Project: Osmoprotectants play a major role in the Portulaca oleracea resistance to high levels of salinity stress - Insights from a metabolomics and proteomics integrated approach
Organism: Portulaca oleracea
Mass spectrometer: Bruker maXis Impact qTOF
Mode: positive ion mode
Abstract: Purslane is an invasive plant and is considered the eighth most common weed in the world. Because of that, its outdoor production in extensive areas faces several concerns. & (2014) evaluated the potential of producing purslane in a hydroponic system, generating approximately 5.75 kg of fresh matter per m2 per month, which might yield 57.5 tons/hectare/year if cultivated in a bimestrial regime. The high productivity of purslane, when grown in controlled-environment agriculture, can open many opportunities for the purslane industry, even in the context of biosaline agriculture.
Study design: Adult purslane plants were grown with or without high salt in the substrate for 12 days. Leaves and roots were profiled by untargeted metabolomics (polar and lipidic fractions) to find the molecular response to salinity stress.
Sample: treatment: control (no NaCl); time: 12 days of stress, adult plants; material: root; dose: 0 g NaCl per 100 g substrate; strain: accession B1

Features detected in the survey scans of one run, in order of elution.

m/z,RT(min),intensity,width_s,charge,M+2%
327.2,1.43,2.0e3,2,-,-
495.8,1.43,1.2e3,21,-,-
287.1,1.43,1.7e3,13,-,-
440.9,1.43,1.1e3,64,-,-
681.5,1.43,8.1e2,8,-,-
306.1,1.44,1.6e3,53,-,-
868.1,1.44,8.5e2,6,-,-
867.6,1.44,8.3e2,10,-,-
600.4,1.45,2.3e3,4,1,-
430.9,1.45,1.1e3,8,-,-
381.3,1.46,1.8e3,5,-,-
327.2,1.47,1.7e3,6,-,-
1522.0,1.47,1.7e3,10,-,-
570.5,1.47,1.0e3,7,-,-
490.9,1.48,1.5e3,26,-,-
377.3,1.48,8.8e2,5,-,-
337.3,1.48,8.7e2,4,-,-
510.4,1.48,1.5e3,9,-,-
722.5,1.48,9.2e2,25,-,-
371.3,1.49,2.2e3,2,1,-
295.3,1.49,1.7e3,17,-,-
322.9,1.49,9.0e2,15,-,-
436.3,1.49,8.3e2,7,-,-
301.1,1.50,2.0e3,7,-,-
287.1,1.50,1.7e3,13,-,-
723.0,1.50,1.0e3,4,-,-
839.1,1.50,1.0e3,17,-,-
323.1,1.51,2.5e3,5,1,-
310.9,1.51,2.2e3,38,-,-
526.4,1.51,9.7e2,23,-,-
407.3,1.52,9.4e2,4,-,-
482.4,1.53,1.3e3,36,-,-
371.3,1.53,2.0e3,2,-,-
442.3,1.53,9.0e2,6,-,-
301.1,1.54,1.5e3,6,-,-
438.4,1.54,1.2e3,19,-,-
360.3,1.54,9.2e2,16,-,-
327.2,1.55,1.7e3,4,-,-
307.2,1.56,2.2e3,10,-,-
509.8,1.56,1.0e3,41,-,-
